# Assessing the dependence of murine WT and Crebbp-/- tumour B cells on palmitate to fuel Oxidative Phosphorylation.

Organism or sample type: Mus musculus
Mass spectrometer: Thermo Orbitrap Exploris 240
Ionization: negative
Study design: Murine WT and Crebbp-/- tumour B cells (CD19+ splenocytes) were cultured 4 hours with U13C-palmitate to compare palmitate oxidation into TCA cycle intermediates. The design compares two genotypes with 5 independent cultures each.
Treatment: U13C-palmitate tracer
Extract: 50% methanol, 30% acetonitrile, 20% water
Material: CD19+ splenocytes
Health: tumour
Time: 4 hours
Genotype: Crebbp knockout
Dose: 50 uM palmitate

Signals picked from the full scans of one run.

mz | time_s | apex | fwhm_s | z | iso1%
760.428 | 911 | 6.6e4 | 10 | - | -
82.085 | 911 | 6.6e4 | 17 | - | -
84.991 | 911 | 6.3e4 | 7 | - | -
171.960 | 911 | 5.9e4 | 12 | - | -
666.281 | 912 | 3.9e5 | 15 | 2 | 63
772.245 | 912 | 3.3e5 | 10 | - | -
758.753 | 912 | 3.1e5 | 16 | 1 | 23
813.734 | 912 | 3.0e5 | 21 | 1 | 20
400.852 | 912 | 2.9e5 | 12 | - | -
895.368 | 912 | 2.8e5 | 11 | - | -
568.833 | 912 | 2.8e5 | 10 | - | -
100.002 | 912 | 2.3e5 | 12 | - | -
655.289 | 912 | 2.1e5 | 12 | - | -
852.719 | 912 | 2.0e5 | 13 | - | -
752.767 | 912 | 2.0e5 | 17 | - | -
795.415 | 912 | 1.6e5 | 11 | - | -
99.006 | 912 | 1.6e5 | 8 | - | -
82.974 | 912 | 1.6e5 | 9 | - | -
845.223 | 912 | 1.6e5 | 15 | - | -
315.402 | 912 | 1.6e5 | 13 | - | -
296.919 | 912 | 1.6e5 | 10 | - | -
227.948 | 912 | 1.5e5 | 6 | - | -
668.785 | 912 | 1.5e5 | 6 | - | -
661.449 | 912 | 1.5e5 | 18 | - | -
610.824 | 912 | 1.5e5 | 7 | - | -
162.999 | 912 | 1.4e5 | 14 | - | -
527.330 | 912 | 1.4e5 | 8 | - | -
359.891 | 912 | 1.4e5 | 12 | - | -
482.871 | 912 | 1.3e5 | 13 | - | -
164.978 | 912 | 1.3e5 | 13 | - | -
846.061 | 912 | 1.2e5 | 6 | - | -
165.973 | 912 | 1.0e5 | 11 | - | -
725.441 | 912 | 9.4e4 | 13 | - | -
644.299 | 912 | 7.3e4 | 10 | - | -
154.051 | 912 | 6.5e4 | 6 | - | -
97.027 | 912 | 5.7e4 | 20 | - | -
754.082 | 913 | 6.9e5 | 19 | - | -
789.404 | 913 | 6.8e5 | 19 | - | -
825.227 | 913 | 2.5e5 | 21 | - | -
724.773 | 913 | 2.5e5 | 21 | - | -
136.983 | 913 | 2.0e5 | 15 | - | -
294.914 | 913 | 1.7e5 | 8 | - | -
181.009 | 913 | 1.6e5 | 15 | - | -
873.712 | 913 | 1.6e5 | 15 | - | -
188.945 | 913 | 1.5e5 | 11 | - | -
420.864 | 913 | 1.3e5 | 11 | - | -
860.715 | 913 | 1.3e5 | 8 | - | -
851.405 | 913 | 1.1e5 | 16 | - | -
228.884 | 913 | 8.4e4 | 4 | - | -
364.873 | 913 | 8.1e4 | 13 | - | -
704.441 | 913 | 8.0e4 | 8 | - | -
370.873 | 913 | 6.1e4 | 12 | - | -
866.716 | 914 | 2.8e5 | 20 | - | -
686.777 | 914 | 2.2e5 | 11 | - | -
897.703 | 914 | 2.2e5 | 9 | - | -
817.398 | 914 | 2.1e5 | 19 | - | -
845.392 | 914 | 1.5e5 | 20 | - | -
702.791 | 914 | 1.3e5 | 21 | - | -
710.118 | 914 | 1.2e5 | 10 | - | -
162.967 | 914 | 1.1e5 | 11 | - | -
168.973 | 914 | 1.1e5 | 10 | - | -
399.884 | 914 | 1.1e5 | 7 | - | -
85.750 | 914 | 4.1e4 | 5 | - | -
825.060 | 915 | 2.0e5 | 10 | - | -
683.774 | 915 | 1.9e5 | 20 | - | -
266.929 | 915 | 1.7e5 | 16 | - | -
790.072 | 915 | 1.3e5 | 8 | - | -
684.107 | 915 | 1.1e5 | 8 | - | -
836.749 | 915 | 7.8e4 | 6 | - | -
808.756 | 915 | 7.5e4 | 9 | - | -
100.988 | 916 | 1.7e5 | 9 | - | -
200.957 | 916 | 1.4e5 | 11 | - | -
878.209 | 916 | 1.4e5 | 11 | - | -
767.749 | 916 | 1.2e5 | 23 | - | -
71.014 | 916 | 1.1e5 | 50 | - | -
816.417 | 916 | 6.8e4 | 5 | - | -
140.025 | 916 | 5.2e4 | 52 | - | -
732.091 | 917 | 4.1e5 | 21 | - | -
739.428 | 917 | 2.0e5 | 13 | - | -
874.046 | 917 | 1.1e5 | 16 | - | -
689.452 | 917 | 9.4e4 | 6 | - | -
753.435 | 917 | 7.1e4 | 7 | - | -
803.245 | 917 | 6.7e4 | 9 | - | -
130.087 | 917 | 6.1e4 | 17 | - | -
732.761 | 917 | 5.9e4 | 8 | - | -
140.035 | 917 | 4.4e4 | 6 | - | -
789.779 | 917 | 4.4e4 | 6 | - | -
505.835 | 918 | 4.8e4 | 9 | - | -
74.025 | 919 | 1.4e5 | 18 | - | -
116.035 | 919 | 6.0e4 | 256 | - | -
588.795 | 919 | 4.5e4 | 6 | - | -
91.022 | 920 | 6.4e5 | 74 | - | -
885.694 | 920 | 7.1e4 | 5 | - | -
865.372 | 920 | 6.9e4 | 6 | - | -
799.724 | 921 | 1.6e5 | 5 | 1 | 38
688.764 | 921 | 1.3e5 | 6 | - | -
830.050 | 921 | 1.3e5 | 7 | - | -
794.729 | 921 | 1.2e5 | 5 | - | -
843.381 | 921 | 1.1e5 | 5 | - | -
759.407 | 921 | 1.0e5 | 5 | - | -
609.792 | 921 | 9.8e4 | 6 | - | -
715.755 | 921 | 9.3e4 | 5 | 1 | 64
724.085 | 921 | 8.8e4 | 5 | - | -
737.416 | 921 | 6.8e4 | 5 | - | -
200.119 | 921 | 6.6e4 | 79 | - | -
810.730 | 921 | 6.6e4 | 9 | - | -
503.823 | 921 | 6.2e4 | 7 | - | -
752.080 | 921 | 6.2e4 | 5 | - | -
704.766 | 921 | 6.1e4 | 7 | - | -
730.095 | 921 | 6.0e4 | 6 | - | -
556.805 | 921 | 5.5e4 | 5 | - | -
621.285 | 921 | 4.3e4 | 4 | 2 | 118
620.784 | 922 | 3.8e5 | 6 | 1 | 13
673.766 | 922 | 3.4e5 | 6 | 1 | 14
726.748 | 922 | 3.0e5 | 6 | - | -
640.779 | 922 | 2.5e5 | 6 | 1 | 21
567.801 | 922 | 2.5e5 | 6 | - | -
746.742 | 922 | 2.4e5 | 5 | 1 | 29
693.761 | 922 | 2.3e5 | 6 | 1 | 33
779.730 | 922 | 2.2e5 | 5 | - | -
832.712 | 922 | 1.8e5 | 5 | - | -
662.775 | 922 | 1.7e5 | 5 | - | -
587.797 | 922 | 1.7e5 | 6 | - | -
768.739 | 922 | 1.1e5 | 6 | - | -
194.906 | 922 | 9.9e4 | 7 | - | -
821.720 | 922 | 9.7e4 | 6 | 1 | 71
808.059 | 922 | 8.3e4 | 5 | - | -
450.841 | 922 | 7.4e4 | 6 | - | -
757.748 | 922 | 7.4e4 | 6 | - | -
835.375 | 922 | 6.7e4 | 5 | - | -
800.053 | 922 | 6.0e4 | 4 | - | -
674.268 | 922 | 5.8e4 | 4 | 2 | 82
874.703 | 922 | 5.5e4 | 5 | - | -
780.232 | 922 | 5.2e4 | 4 | - | -
417.855 | 922 | 5.0e4 | 7 | - | -
641.281 | 922 | 4.5e4 | 4 | 2 | 120
576.802 | 922 | 4.3e4 | 7 | - | -
523.820 | 922 | 3.9e4 | 5 | - | -
694.263 | 922 | 3.7e4 | 6 | - | -
355.873 | 923 | 6.0e5 | 7 | - | -
375.869 | 923 | 5.9e5 | 6 | - | -
840.699 | 923 | 4.5e5 | 6 | 1 | 11
734.735 | 923 | 3.0e5 | 6 | - | -
681.752 | 923 | 2.3e5 | 5 | - | -
461.837 | 923 | 1.5e5 | 5 | - | -
787.717 | 923 | 1.2e5 | 4 | - | -
701.747 | 923 | 1.1e5 | 5 | - | -
670.761 | 923 | 1.1e5 | 5 | - | -
116.929 | 923 | 1.1e5 | 11 | - | -
754.729 | 923 | 9.6e4 | 4 | - | -
409.357 | 923 | 8.7e4 | 5 | 2 | 83
534.815 | 923 | 7.4e4 | 6 | - | -
356.374 | 923 | 7.2e4 | 6 | - | -
818.716 | 923 | 5.8e4 | 5 | - | -
397.859 | 923 | 5.5e4 | 6 | - | -
829.707 | 923 | 5.2e4 | 4 | - | -
651.784 | 923 | 4.9e4 | 4 | - | -
564.793 | 923 | 3.7e4 | 5 | - | -
628.771 | 924 | 5.7e5 | 5 | 1 | 9
522.806 | 924 | 4.5e5 | 7 | - | -
562.799 | 924 | 2.6e5 | 7 | - | -
575.788 | 924 | 1.7e5 | 4 | - | -
689.740 | 924 | 1.3e5 | 5 | - | -
469.824 | 924 | 1.3e5 | 5 | - | -
595.784 | 924 | 1.2e5 | 5 | - | -
648.766 | 924 | 1.1e5 | 5 | - | -
656.752 | 924 | 9.5e4 | 4 | - | -
500.824 | 924 | 9.4e4 | 7 | - | -
302.891 | 924 | 9.2e4 | 7 | - | -
342.883 | 924 | 9.0e4 | 5 | - | -
617.779 | 924 | 8.8e4 | 5 | - | -
795.703 | 924 | 8.2e4 | 4 | - | -
712.753 | 924 | 7.4e4 | 4 | - | -
723.742 | 924 | 7.0e4 | 4 | - | -
120.972 | 924 | 6.9e4 | 229 | - | -
625.766 | 924 | 6.7e4 | 5 | - | -
456.834 | 925 | 5.6e5 | 7 | - | -
363.860 | 925 | 3.5e5 | 5 | - | -
383.856 | 925 | 2.7e5 | 6 | 1 | 16
856.673 | 925 | 2.6e5 | 5 | - | -
750.709 | 925 | 2.0e5 | 5 | - | -
636.758 | 925 | 1.4e5 | 5 | - | -
583.775 | 925 | 1.1e5 | 4 | - | -
477.811 | 925 | 1.1e5 | 4 | - | -
697.727 | 925 | 9.1e4 | 5 | - | -
603.771 | 925 | 9.1e4 | 5 | - | -
611.758 | 925 | 7.7e4 | 4 | - | -
284.898 | 925 | 7.7e4 | 7 | - | -
664.739 | 925 | 5.5e4 | 4 | - | -
684.737 | 925 | 5.0e4 | 4 | - | -
458.829 | 925 | 3.9e4 | 5 | - | -
424.829 | 926 | 3.8e5 | 5 | 1 | 20
538.780 | 926 | 3.6e5 | 6 | - | -
644.744 | 926 | 3.2e5 | 5 | - | -
371.846 | 926 | 2.0e5 | 5 | 1 | 21
578.773 | 926 | 1.8e5 | 6 | - | -
516.798 | 926 | 1.4e5 | 5 | - | -
872.647 | 926 | 1.2e5 | 4 | - | -
74.025 | 926 | 1.2e5 | 8 | - | -
652.731 | 926 | 1.0e5 | 4 | - | -
